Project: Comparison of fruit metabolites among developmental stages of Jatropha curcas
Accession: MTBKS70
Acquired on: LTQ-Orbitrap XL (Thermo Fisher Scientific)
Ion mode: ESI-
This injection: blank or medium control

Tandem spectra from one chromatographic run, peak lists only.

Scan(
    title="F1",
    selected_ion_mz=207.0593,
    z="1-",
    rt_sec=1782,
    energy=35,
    mzs=np.array([74.070,83.962,134.132,163.117,173.044,189.124]),
    intensities=np.array([359,29,44,35,999,42])
)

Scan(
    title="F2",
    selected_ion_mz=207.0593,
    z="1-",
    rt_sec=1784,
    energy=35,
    mzs=np.array([74.018,163.099,173.145,189.067]),
    intensities=np.array([311,31,999,86])
)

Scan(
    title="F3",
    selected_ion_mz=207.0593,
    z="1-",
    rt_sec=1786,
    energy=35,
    mzs=np.array([74.055,83.969,134.129,163.030,164.181,173.077,189.125]),
    intensities=np.array([450,48,35,35,22,999,107])
)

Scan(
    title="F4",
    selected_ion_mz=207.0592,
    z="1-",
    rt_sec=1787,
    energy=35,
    mzs=np.array([74.080,163.119,173.100,189.050]),
    intensities=np.array([421,38,999,108])
)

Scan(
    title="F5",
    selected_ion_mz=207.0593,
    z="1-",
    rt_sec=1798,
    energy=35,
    mzs=np.array([71.945,74.094,173.173,189.123]),
    intensities=np.array([37,456,999,129])
)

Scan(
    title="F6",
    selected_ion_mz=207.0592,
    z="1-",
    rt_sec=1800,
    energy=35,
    mzs=np.array([74.097,163.095,173.107,189.173]),
    intensities=np.array([340,33,999,72])
)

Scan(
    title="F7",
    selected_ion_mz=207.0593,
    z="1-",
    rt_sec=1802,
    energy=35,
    mzs=np.array([74.040,84.079,163.195,173.142,189.069]),
    intensities=np.array([408,25,39,999,83])
)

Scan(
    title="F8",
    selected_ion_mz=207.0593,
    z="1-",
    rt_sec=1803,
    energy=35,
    mzs=np.array([74.069,84.070,173.106,189.096]),
    intensities=np.array([371,21,999,132])
)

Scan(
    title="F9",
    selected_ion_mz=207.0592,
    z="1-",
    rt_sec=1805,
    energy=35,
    mzs=np.array([74.028,134.075,163.057,173.143,189.160]),
    intensities=np.array([416,24,40,999,93])
)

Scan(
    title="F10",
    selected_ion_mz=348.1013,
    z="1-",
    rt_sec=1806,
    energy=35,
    mzs=np.array([207.100,304.042]),
    intensities=np.array([999,838])
)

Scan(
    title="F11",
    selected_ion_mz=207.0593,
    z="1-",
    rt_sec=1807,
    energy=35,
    mzs=np.array([74.049,83.984,134.036,163.110,173.160,189.083]),
    intensities=np.array([443,23,28,37,999,76])
)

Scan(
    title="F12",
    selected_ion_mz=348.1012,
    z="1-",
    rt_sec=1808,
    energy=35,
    mzs=np.array([207.027,304.066]),
    intensities=np.array([999,789])
)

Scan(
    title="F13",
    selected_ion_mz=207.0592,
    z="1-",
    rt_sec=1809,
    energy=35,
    mzs=np.array([74.078,84.078,163.119,173.120,189.051]),
    intensities=np.array([386,38,31,999,104])
)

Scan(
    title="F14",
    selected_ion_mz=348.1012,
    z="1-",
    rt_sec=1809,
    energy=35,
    mzs=np.array([207.087,304.107]),
    intensities=np.array([999,843])
)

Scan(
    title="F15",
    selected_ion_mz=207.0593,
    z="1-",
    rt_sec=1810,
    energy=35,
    mzs=np.array([73.995,83.925,163.149,173.025,189.018]),
    intensities=np.array([487,72,46,999,94])
)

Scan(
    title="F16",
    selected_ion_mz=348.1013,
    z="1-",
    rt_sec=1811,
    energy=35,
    mzs=np.array([207.123,304.078]),
    intensities=np.array([999,802])
)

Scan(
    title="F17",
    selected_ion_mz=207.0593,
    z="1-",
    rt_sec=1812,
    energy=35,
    mzs=np.array([72.052,74.011,163.029,173.053,189.113]),
    intensities=np.array([27,395,35,999,120])
)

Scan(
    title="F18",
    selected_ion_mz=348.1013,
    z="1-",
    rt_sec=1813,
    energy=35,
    mzs=np.array([207.075,304.039]),
    intensities=np.array([999,828])
)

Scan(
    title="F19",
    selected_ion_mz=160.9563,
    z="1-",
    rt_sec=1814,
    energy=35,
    mzs=np.array([124.996]),
    intensities=np.array([999])
)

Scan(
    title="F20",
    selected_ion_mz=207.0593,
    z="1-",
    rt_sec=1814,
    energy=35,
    mzs=np.array([74.058,134.049,150.138,161.086,163.070,173.129,189.148]),
    intensities=np.array([386,25,21,32,26,999,94])
)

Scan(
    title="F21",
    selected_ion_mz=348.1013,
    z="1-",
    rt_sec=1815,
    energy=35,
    mzs=np.array([207.032,304.026]),
    intensities=np.array([999,815])
)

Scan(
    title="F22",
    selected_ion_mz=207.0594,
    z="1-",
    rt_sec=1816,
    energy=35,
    mzs=np.array([74.096,134.042,163.133,164.124,173.127,189.094]),
    intensities=np.array([305,37,32,22,999,116])
)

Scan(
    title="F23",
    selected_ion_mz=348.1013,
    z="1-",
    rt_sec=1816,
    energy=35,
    mzs=np.array([207.024,304.071]),
    intensities=np.array([999,835])
)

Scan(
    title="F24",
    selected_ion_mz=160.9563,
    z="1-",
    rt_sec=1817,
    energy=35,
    mzs=np.array([125.081]),
    intensities=np.array([999])
)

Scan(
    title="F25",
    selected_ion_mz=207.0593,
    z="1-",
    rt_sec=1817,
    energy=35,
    mzs=np.array([74.077,84.059,134.141,160.881,162.996,173.122,189.108]),
    intensities=np.array([429,35,29,23,39,999,78])
)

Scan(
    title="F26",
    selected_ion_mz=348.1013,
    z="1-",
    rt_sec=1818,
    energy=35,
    mzs=np.array([207.166,304.066]),
    intensities=np.array([999,813])
)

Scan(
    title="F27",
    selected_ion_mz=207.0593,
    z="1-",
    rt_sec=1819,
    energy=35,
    mzs=np.array([74.006,162.892,173.052,189.153]),
    intensities=np.array([370,37,999,86])
)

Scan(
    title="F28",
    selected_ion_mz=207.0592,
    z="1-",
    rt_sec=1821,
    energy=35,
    mzs=np.array([72.100,73.967,84.041,134.085,163.105,173.151,180.118,189.032]),
    intensities=np.array([28,339,20,27,47,999,21,100])
)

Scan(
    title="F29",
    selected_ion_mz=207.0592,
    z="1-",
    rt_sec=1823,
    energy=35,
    mzs=np.array([74.075,134.002,163.086,173.044,189.096]),
    intensities=np.array([346,33,34,999,68])
)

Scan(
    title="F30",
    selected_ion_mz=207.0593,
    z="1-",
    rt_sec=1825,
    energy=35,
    mzs=np.array([74.039,163.068,173.150,189.074]),
    intensities=np.array([310,45,999,82])
)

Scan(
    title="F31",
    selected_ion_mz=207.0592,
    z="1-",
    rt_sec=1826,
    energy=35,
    mzs=np.array([74.018,134.151,163.087,173.155,189.142]),
    intensities=np.array([404,36,72,999,103])
)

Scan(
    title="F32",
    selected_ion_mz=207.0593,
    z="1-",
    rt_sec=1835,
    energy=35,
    mzs=np.array([74.013,84.020,134.053,173.065,189.163]),
    intensities=np.array([310,25,31,999,62])
)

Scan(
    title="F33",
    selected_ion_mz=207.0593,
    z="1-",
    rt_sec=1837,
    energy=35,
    mzs=np.array([73.984,84.088,163.033,173.110,189.094]),
    intensities=np.array([364,29,62,999,58])
)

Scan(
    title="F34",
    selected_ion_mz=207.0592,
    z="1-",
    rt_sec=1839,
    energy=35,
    mzs=np.array([72.046,74.048,84.063,133.867,163.107,173.056,189.110]),
    intensities=np.array([22,313,27,31,24,999,71])
)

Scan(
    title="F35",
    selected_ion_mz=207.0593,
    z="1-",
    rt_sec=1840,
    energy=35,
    mzs=np.array([74.039,134.142,173.090,189.093]),
    intensities=np.array([348,36,999,48])
)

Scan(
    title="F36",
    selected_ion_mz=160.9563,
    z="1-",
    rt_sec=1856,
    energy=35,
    mzs=np.array([125.083]),
    intensities=np.array([999])
)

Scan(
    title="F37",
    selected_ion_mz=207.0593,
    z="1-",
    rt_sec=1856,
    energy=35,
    mzs=np.array([73.999,163.092,173.095,189.203]),
    intensities=np.array([422,56,999,74])
)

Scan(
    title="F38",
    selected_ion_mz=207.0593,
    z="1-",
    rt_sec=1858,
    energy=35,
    mzs=np.array([74.073,134.156,173.159,189.081]),
    intensities=np.array([473,24,999,110])
)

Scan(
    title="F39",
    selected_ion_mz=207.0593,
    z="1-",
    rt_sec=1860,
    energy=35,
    mzs=np.array([73.979,134.055,163.123,173.155,189.053]),
    intensities=np.array([387,46,43,999,87])
)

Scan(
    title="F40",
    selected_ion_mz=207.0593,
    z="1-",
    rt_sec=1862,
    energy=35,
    mzs=np.array([74.065,134.058,163.063,173.063,189.082]),
    intensities=np.array([427,42,37,999,80])
)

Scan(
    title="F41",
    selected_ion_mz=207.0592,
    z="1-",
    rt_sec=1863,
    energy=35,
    mzs=np.array([71.978,74.053,84.069,134.144,163.082,173.106,188.992]),
    intensities=np.array([21,351,35,26,42,999,100])
)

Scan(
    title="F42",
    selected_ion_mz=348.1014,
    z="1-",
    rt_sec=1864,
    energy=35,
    mzs=np.array([207.074,304.145]),
    intensities=np.array([999,786])
)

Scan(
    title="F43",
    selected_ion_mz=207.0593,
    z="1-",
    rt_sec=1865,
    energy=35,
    mzs=np.array([72.019,74.071,83.878,163.045,164.120,173.048,189.163]),
    intensities=np.array([28,353,21,29,26,999,87])
)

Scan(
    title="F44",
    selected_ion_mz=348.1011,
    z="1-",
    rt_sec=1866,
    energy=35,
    mzs=np.array([207.064,304.048]),
    intensities=np.array([999,817])
)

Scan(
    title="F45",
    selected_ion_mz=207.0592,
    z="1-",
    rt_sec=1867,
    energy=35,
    mzs=np.array([74.083,134.052,173.159,189.111]),
    intensities=np.array([403,50,999,110])
)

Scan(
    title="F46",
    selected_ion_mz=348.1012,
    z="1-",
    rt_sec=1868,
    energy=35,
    mzs=np.array([207.081,304.087]),
    intensities=np.array([999,885])
)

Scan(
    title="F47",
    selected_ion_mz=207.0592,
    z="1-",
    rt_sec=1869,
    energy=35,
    mzs=np.array([74.088,84.033,134.104,163.132,173.165,180.168,189.032]),
    intensities=np.array([387,22,34,47,999,23,88])
)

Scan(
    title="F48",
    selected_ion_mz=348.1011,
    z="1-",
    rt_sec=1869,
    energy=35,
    mzs=np.array([207.110,304.091]),
    intensities=np.array([999,883])
)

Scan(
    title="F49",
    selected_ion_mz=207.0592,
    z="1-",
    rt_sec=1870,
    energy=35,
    mzs=np.array([74.026,134.077,163.023,173.125,189.185]),
    intensities=np.array([382,27,50,999,97])
)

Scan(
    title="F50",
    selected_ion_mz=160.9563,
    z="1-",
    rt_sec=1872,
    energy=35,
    mzs=np.array([125.001]),
    intensities=np.array([999])
)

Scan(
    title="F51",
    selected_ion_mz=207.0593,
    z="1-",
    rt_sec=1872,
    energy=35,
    mzs=np.array([74.061,83.960,163.100,173.120,189.119]),
    intensities=np.array([396,24,37,999,81])
)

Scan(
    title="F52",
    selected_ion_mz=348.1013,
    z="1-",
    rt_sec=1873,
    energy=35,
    mzs=np.array([207.069,304.088]),
    intensities=np.array([999,787])
)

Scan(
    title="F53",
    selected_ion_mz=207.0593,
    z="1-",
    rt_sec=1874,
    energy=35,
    mzs=np.array([74.010,163.057,173.077,189.047]),
    intensities=np.array([358,43,999,64])
)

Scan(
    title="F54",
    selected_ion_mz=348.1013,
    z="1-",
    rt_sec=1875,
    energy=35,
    mzs=np.array([207.139,304.168]),
    intensities=np.array([999,801])
)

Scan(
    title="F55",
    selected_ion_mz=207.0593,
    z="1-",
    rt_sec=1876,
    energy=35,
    mzs=np.array([74.010,134.066,163.059,173.063,189.100]),
    intensities=np.array([311,27,40,999,89])
)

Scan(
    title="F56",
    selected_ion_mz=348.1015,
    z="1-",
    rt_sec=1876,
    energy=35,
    mzs=np.array([207.044,304.087]),
    intensities=np.array([999,825])
)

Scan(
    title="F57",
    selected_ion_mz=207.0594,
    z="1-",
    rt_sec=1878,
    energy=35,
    mzs=np.array([71.993,74.076,134.179,173.144,189.123]),
    intensities=np.array([29,401,38,999,112])
)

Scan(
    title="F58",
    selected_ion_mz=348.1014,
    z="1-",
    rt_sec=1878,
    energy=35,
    mzs=np.array([207.033,304.073]),
    intensities=np.array([999,875])
)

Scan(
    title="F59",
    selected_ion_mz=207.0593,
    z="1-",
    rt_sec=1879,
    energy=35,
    mzs=np.array([74.081,163.189,173.142,189.156]),
    intensities=np.array([392,87,999,75])
)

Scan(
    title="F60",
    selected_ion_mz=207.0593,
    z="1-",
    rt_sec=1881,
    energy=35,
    mzs=np.array([74.070,134.133,173.058,189.111]),
    intensities=np.array([369,31,999,111])
)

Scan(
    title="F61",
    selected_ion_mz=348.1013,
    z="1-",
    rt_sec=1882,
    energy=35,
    mzs=np.array([207.072,304.047]),
    intensities=np.array([999,790])
)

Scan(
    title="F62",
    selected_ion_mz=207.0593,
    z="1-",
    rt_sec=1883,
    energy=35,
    mzs=np.array([74.042,163.051,173.082,189.167]),
    intensities=np.array([480,40,999,77])
)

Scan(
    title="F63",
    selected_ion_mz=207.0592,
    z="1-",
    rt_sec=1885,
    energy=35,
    mzs=np.array([73.955,134.110,162.998,173.104,189.035]),
    intensities=np.array([445,37,65,999,142])
)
